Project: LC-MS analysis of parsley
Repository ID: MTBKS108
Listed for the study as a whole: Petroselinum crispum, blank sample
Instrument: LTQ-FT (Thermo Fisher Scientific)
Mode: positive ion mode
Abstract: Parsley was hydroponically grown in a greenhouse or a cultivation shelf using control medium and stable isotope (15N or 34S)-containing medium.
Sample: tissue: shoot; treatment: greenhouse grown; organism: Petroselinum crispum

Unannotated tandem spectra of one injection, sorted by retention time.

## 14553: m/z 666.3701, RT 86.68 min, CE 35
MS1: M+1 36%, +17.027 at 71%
mz,intensity
207.070,22
221.004,79
234.790,15
237.048,57
249.102,29
251.083,24
264.964,100
280.972,17
308.911,14
648.241,31

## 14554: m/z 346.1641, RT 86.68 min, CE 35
mz,intensity
299.355,8
301.010,100
309.311,14
310.336,13
327.075,26
328.173,20
329.049,8

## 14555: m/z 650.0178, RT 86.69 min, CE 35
mz,intensity
271.160,4
399.245,12
491.338,100
492.379,21
631.515,16

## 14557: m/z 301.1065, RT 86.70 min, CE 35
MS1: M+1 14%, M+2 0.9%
mz,intensity
233.000,100

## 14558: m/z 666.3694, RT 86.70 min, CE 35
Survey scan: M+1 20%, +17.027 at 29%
mz,intensity
207.168,26
219.118,11
221.063,98
237.082,81
249.030,35
265.041,100
309.181,37
322.811,12
558.892,18
606.306,12

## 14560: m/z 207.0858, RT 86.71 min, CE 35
mz,intensity
132.980,5
147.026,5
151.093,16
175.035,17
176.054,100
177.018,16
179.024,10
189.142,8
192.079,18

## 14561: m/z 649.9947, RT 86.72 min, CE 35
mz,intensity
271.138,7
399.203,20
491.260,100
492.426,37
508.326,6
573.263,4
593.369,8
631.340,17
632.319,6

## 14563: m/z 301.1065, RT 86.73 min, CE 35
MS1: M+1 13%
mz,intensity
233.067,100

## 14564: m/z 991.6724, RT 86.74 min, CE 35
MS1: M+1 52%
mz,intensity
478.330,37
496.344,100
510.483,7
599.175,6

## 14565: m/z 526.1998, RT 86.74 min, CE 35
mz,intensity
195.873,20
281.344,14
301.369,17
326.392,14
337.879,21
420.326,14
496.977,22
507.344,40
508.655,100
509.482,16

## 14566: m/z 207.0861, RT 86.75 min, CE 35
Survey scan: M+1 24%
mz,intensity
129.011,7
133.024,11
146.910,7
151.075,18
175.089,18
176.003,100
177.010,21
179.107,10
189.001,17
192.011,15

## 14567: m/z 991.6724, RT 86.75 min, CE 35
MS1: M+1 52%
mz,intensity
478.338,38
479.479,31
496.346,97
497.461,100
511.311,10
599.843,12
698.340,6
974.204,4

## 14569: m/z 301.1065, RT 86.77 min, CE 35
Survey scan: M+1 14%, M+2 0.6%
mz,intensity
233.106,47
234.025,100

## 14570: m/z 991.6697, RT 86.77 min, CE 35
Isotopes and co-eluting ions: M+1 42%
mz,intensity
478.459,40
496.348,100
510.343,6
599.200,8

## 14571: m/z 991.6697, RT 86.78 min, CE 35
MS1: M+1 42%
mz,intensity
478.359,41
479.395,26
496.376,100
497.428,70
511.499,8
599.261,6
600.180,11
698.385,4
933.546,4

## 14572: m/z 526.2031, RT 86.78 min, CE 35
mz,intensity
359.275,29
376.848,54
400.679,28
418.242,56
467.208,47
495.324,32
498.247,46
507.272,51
508.389,100
517.114,37

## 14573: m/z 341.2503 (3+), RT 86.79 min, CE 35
mz,intensity
181.029,11
247.150,6
305.233,6
323.247,100

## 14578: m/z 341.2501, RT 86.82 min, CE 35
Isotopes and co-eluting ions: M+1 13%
mz,intensity
173.000,4
181.093,11
305.337,4
323.275,100

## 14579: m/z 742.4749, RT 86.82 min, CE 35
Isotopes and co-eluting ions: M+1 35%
mz,intensity
215.173,75
231.928,73
545.959,67
614.338,90
627.930,84
656.567,89
683.159,90
696.674,83
706.888,78
724.458,100

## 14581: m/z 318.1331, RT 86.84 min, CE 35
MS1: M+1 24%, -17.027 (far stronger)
mz,intensity
108.890,30
181.214,15
204.116,17
233.936,14
260.067,13
283.038,18
290.271,30
300.046,100
301.219,69
304.231,13

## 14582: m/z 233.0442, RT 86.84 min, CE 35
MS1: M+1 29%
mz,intensity
172.999,100
189.000,5
204.963,15
216.920,4
217.992,87

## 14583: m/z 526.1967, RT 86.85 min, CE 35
mz,intensity
360.727,26
454.391,25
463.180,25
478.347,37
490.524,28
496.687,42
507.592,100
508.540,58
509.384,25
516.729,29

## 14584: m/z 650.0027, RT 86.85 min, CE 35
mz,intensity
271.210,8
399.196,19
400.163,13
451.286,7
475.409,9
491.302,100
492.271,33
604.360,8
631.466,26
632.596,12

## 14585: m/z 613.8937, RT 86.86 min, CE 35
mz,intensity
315.358,7
400.035,9
428.116,7
483.162,16
493.695,7
544.275,18
545.402,100
546.424,23
554.879,12
595.386,30

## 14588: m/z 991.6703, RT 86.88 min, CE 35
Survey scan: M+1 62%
mz,intensity
419.430,6
478.461,32
479.516,29
480.385,33
496.375,63
497.425,100
498.343,47
511.699,10
600.235,11
601.293,18

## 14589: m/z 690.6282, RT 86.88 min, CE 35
mz,intensity
426.332,11
526.469,10
527.495,36
528.466,100
546.424,7
551.275,7
570.464,8
636.973,9
654.566,46
672.413,63

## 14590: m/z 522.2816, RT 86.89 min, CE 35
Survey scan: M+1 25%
mz,intensity
309.296,5
337.377,25
338.273,100
351.081,5
406.908,7
463.228,7
478.472,71
479.483,12
505.276,29
514.385,16

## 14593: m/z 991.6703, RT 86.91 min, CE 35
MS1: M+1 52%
mz,intensity
478.401,27
479.482,34
480.327,18
496.365,69
497.315,100
498.333,68
510.559,8
511.520,7
601.311,4

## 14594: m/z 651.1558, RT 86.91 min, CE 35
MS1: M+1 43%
mz,intensity
271.020,100
433.173,4
519.189,65
565.084,5
633.189,5

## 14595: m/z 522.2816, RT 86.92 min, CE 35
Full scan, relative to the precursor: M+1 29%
mz,intensity
313.214,4
337.261,23
338.283,100
477.337,5
478.438,50
479.393,12
493.213,5
505.313,29
514.137,13
514.869,5

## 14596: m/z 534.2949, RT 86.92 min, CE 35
mz,intensity
335.099,5
388.066,4
475.267,100
476.488,8
498.925,6
515.708,4
516.534,6
517.915,4

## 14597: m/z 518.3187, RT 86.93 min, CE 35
mz,intensity
459.363,100
500.521,8

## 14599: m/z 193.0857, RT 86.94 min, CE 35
mz,intensity
160.994,100

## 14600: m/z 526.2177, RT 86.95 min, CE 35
mz,intensity
341.345,25
369.112,27
459.347,48
478.470,27
482.406,44
496.346,88
497.486,53
502.792,31
507.485,30
508.611,100

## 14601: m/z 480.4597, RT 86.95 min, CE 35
mz,intensity
180.870,17
248.178,14
249.114,18
418.281,33
420.240,48
421.213,92
444.482,15
453.461,16
460.040,14
462.498,100

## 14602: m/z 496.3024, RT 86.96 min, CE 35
mz,intensity
184.082,34
478.335,100

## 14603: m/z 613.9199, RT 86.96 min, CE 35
mz,intensity
295.227,18
330.251,16
463.830,21
482.549,20
539.153,15
544.357,16
545.372,100
568.420,16
577.498,34
595.311,23

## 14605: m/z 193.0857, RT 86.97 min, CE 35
mz,intensity
160.950,100

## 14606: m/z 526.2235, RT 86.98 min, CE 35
mz,intensity
327.056,33
352.084,29
420.193,42
478.464,67
479.323,54
480.326,45
483.471,33
496.358,61
508.570,100
509.454,78

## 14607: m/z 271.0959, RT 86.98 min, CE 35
mz,intensity
152.907,7
202.979,100

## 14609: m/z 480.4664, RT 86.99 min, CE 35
mz,intensity
244.231,9
392.301,11
394.840,13
420.496,33
421.415,100
422.465,23
445.293,13
461.980,22
463.658,15
470.469,11

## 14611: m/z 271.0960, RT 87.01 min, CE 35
mz,intensity
203.021,100

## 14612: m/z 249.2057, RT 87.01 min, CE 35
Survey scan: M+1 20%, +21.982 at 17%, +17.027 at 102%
mz,intensity
104.998,54
105.981,50
115.014,28
121.909,100
123.036,96
172.962,87
207.187,18
221.142,19
231.092,41
233.084,55

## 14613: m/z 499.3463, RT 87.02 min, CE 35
mz,intensity
184.122,15
185.064,7
186.075,9
479.412,8
481.346,100

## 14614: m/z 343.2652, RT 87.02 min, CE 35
mz,intensity
145.070,4
163.045,6
209.106,4
221.118,20
263.249,6
283.294,5
287.297,7
307.326,11
325.214,100

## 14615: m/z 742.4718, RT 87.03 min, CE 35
mz,intensity
302.060,82
496.345,97
521.374,44
524.446,100
566.356,67
569.303,45
654.269,80
682.848,65
724.529,47
725.377,46

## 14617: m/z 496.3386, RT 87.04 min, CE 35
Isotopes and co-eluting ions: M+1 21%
mz,intensity
184.015,33
478.406,100

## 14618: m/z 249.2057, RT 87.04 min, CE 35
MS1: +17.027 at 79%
mz,intensity
105.054,45
106.013,28
114.948,44
121.973,82
123.059,97
173.050,100
191.070,11
231.097,60
233.177,38
234.117,12

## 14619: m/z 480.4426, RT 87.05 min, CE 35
mz,intensity
206.885,9
282.981,8
293.146,7
420.747,20
421.399,100
422.328,16
437.468,15
462.432,36
463.420,12
470.967,11

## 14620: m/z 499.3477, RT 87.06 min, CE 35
mz,intensity
184.021,12
185.214,13
186.098,12
479.510,8
481.362,100

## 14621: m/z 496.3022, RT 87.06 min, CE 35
mz,intensity
184.034,33
478.358,100

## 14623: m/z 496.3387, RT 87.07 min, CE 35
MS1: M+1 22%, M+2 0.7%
mz,intensity
183.945,33
478.364,100

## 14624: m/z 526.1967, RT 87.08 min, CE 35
mz,intensity
181.087,27
279.014,31
478.472,100
479.446,54
482.457,35
496.457,76
497.301,35
508.278,81
509.147,46
516.952,53

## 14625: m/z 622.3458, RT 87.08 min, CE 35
mz,intensity
177.040,22
207.032,12
220.962,32
237.150,100
264.975,76
308.945,28
322.786,11
352.807,16
514.793,22
604.312,19

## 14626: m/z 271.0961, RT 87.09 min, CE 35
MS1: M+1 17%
mz,intensity
203.074,48
204.048,100
254.096,4

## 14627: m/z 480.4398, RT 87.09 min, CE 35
mz,intensity
376.430,7
420.268,41
421.331,100
422.364,16
452.363,9
458.990,10
462.165,11
463.168,15
468.566,9
470.935,17

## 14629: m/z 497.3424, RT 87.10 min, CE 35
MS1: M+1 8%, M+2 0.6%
mz,intensity
184.039,28
185.103,9
479.353,100

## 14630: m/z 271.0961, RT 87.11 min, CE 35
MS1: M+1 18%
mz,intensity
154.042,4
203.032,56
204.084,100
254.080,7

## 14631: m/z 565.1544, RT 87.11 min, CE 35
mz,intensity
271.083,100
433.126,43
505.447,4

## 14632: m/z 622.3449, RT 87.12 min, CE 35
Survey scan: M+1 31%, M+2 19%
mz,intensity
176.956,18
221.043,62
237.157,100
249.132,22
252.849,12
265.011,94
280.903,17
309.100,32
352.943,21
515.053,33

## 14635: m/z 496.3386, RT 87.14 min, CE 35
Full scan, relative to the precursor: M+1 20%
mz,intensity
183.999,29
185.114,7
478.553,11
479.402,100

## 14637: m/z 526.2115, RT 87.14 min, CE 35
mz,intensity
391.275,31
394.217,32
468.262,40
477.185,52
478.456,30
479.470,46
480.215,43
497.336,35
508.333,100
509.196,36

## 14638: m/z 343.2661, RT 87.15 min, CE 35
mz,intensity
163.061,5
221.182,14
287.329,5
307.269,9
325.182,100

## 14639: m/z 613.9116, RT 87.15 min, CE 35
mz,intensity
238.221,19
343.114,19
397.221,21
435.675,19
467.421,27
469.302,21
545.502,35
581.287,26
595.229,100
596.143,55

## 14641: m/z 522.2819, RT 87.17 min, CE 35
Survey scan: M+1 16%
mz,intensity
337.322,100
504.151,18

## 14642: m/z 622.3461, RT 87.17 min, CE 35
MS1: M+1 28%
mz,intensity
221.022,55
237.005,61
238.066,66
251.886,28
264.985,100
266.102,32
308.915,29
323.901,27
515.768,32
605.332,26

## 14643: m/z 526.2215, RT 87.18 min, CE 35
mz,intensity
353.052,20
381.461,27
465.009,35
466.305,22
474.851,18
479.018,23
483.307,34
508.486,100
509.495,28
517.146,16

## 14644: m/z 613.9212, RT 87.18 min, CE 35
mz,intensity
325.130,36
367.209,81
409.183,58
481.398,67
483.374,37
495.297,41
556.245,40
581.781,56
595.301,100
596.352,62

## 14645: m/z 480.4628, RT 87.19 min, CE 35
mz,intensity
307.348,12
349.353,19
393.319,13
406.343,12
406.999,15
421.326,100
445.105,11
462.312,56
463.349,16
471.199,13

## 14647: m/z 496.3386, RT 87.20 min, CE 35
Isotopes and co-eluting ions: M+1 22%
mz,intensity
184.065,19
185.031,8
186.074,6
478.411,4
480.417,100

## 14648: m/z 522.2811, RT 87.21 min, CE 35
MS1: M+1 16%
mz,intensity
337.221,100
504.239,20

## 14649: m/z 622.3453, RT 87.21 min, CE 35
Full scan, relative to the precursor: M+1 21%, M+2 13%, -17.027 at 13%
mz,intensity
176.960,66
178.098,34
221.070,83
222.008,44
237.210,68
238.153,100
264.947,98
265.976,53
309.801,35
515.663,39

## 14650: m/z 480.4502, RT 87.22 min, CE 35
mz,intensity
227.249,27
334.279,40
362.124,60
420.280,70
421.285,90
434.443,34
439.025,23
446.221,33
462.389,61
463.251,100

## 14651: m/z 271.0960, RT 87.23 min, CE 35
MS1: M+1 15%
mz,intensity
203.024,9
204.037,48
204.989,100

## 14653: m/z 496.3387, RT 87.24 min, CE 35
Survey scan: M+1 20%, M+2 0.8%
mz,intensity
184.060,21
185.044,9
186.092,6
478.349,5
480.405,100

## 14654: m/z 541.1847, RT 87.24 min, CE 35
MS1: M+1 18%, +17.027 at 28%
mz,intensity
270.889,27
351.340,40
365.935,32
373.299,54
399.430,43
425.148,54
439.118,29
481.331,27
522.445,68
523.311,100

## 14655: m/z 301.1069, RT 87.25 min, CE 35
mz,intensity
232.998,100
286.090,35

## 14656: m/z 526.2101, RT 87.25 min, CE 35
mz,intensity
282.691,51
379.246,59
425.265,58
465.280,55
466.411,85
476.923,87
478.378,85
479.451,59
508.248,72
509.258,100

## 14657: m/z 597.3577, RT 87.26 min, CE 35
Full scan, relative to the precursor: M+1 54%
mz,intensity
309.280,18
327.230,67
451.381,17
462.078,100
467.533,19
523.430,47
528.380,23
529.254,16
537.455,27
579.371,47

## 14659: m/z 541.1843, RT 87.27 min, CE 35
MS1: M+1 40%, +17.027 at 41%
mz,intensity
281.245,39
341.373,42
353.139,79
405.202,52
411.359,42
419.393,38
453.211,41
506.120,100
522.719,71
523.473,38

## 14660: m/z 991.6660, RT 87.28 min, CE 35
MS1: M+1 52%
mz,intensity
478.456,33
496.435,100
510.477,11
599.167,10

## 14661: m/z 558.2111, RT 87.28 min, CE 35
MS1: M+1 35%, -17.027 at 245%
mz,intensity
303.181,22
379.299,27
423.061,43
465.500,35
490.166,25
511.482,23
523.241,34
539.417,100
540.471,47
541.440,24

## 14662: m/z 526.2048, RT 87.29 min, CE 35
mz,intensity
323.022,50
381.411,48
452.010,41
468.403,100
478.850,33
479.764,37
492.390,42
499.301,44
508.292,69
509.710,33

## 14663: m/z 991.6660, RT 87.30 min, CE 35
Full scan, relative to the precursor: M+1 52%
mz,intensity
478.391,47
479.339,29
496.352,84
497.403,100
510.421,15
511.387,9
599.057,6
600.204,14
933.443,4

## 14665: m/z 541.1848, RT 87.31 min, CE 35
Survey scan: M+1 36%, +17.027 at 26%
mz,intensity
203.951,26
270.967,55
310.807,26
337.262,40
406.389,36
409.291,31
416.509,25
507.662,63
523.413,85
524.788,100

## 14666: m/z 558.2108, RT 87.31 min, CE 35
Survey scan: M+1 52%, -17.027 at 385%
mz,intensity
383.326,36
420.972,22
444.376,23
465.316,29
483.080,28
505.247,34
523.306,91
539.440,100
540.440,82
541.364,32

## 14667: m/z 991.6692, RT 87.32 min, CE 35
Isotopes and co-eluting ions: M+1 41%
mz,intensity
478.471,40
496.425,100
510.417,6
599.135,9

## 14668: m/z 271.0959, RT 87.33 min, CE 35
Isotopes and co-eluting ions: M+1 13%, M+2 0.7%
mz,intensity
202.969,9
203.994,45
205.040,100

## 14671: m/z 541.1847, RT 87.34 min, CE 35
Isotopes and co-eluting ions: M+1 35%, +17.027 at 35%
mz,intensity
203.105,55
270.959,41
329.219,34
375.445,31
377.289,40
406.912,32
481.350,39
523.361,100
524.373,92
525.266,57

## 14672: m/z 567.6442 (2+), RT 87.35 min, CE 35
mz,intensity
203.044,34
271.045,21
330.881,41
364.779,40
398.837,64
432.260,32
432.928,78
533.685,100
796.032,44
796.980,44

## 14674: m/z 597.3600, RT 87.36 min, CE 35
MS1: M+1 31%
mz,intensity
301.205,6
427.936,10
462.075,100
465.052,7
481.310,9
509.232,11
523.288,10
529.350,27
563.524,11
579.326,22

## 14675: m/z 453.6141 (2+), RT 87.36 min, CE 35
mz,intensity
265.180,5
365.387,10
393.301,11
395.332,5
412.016,100
417.396,6
429.618,15
435.249,18
436.200,6

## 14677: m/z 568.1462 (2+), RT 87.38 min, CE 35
mz,intensity
203.012,35
271.005,22
331.192,27
364.762,39
398.795,65
432.846,100
533.466,65
534.087,30
796.142,38
797.000,41

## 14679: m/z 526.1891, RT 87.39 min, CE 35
mz,intensity
222.930,34
279.046,46
285.064,31
339.313,28
356.692,88
391.254,100
406.374,28
492.129,75
507.505,61
508.522,53

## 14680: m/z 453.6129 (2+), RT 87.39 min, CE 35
mz,intensity
323.233,5
379.216,4
395.112,7
411.964,100
429.635,14
435.360,16
637.252,4

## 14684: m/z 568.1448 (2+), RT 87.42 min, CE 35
mz,intensity
203.042,26
271.018,14
330.947,26
364.873,31
398.592,15
399.200,47
433.058,100
533.812,59
795.887,19
796.900,41

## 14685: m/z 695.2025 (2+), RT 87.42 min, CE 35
mz,intensity
560.036,100

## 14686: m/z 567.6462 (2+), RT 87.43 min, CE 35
mz,intensity
203.054,35
270.967,20
330.563,24
364.692,22
398.654,42
432.508,57
499.475,19
533.510,100
795.953,68
797.007,14

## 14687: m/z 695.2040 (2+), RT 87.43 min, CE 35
mz,intensity
526.117,5
559.972,100

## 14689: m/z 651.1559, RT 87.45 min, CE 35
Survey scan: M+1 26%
mz,intensity
271.137,100
433.097,4
475.072,4
519.117,61
564.949,6
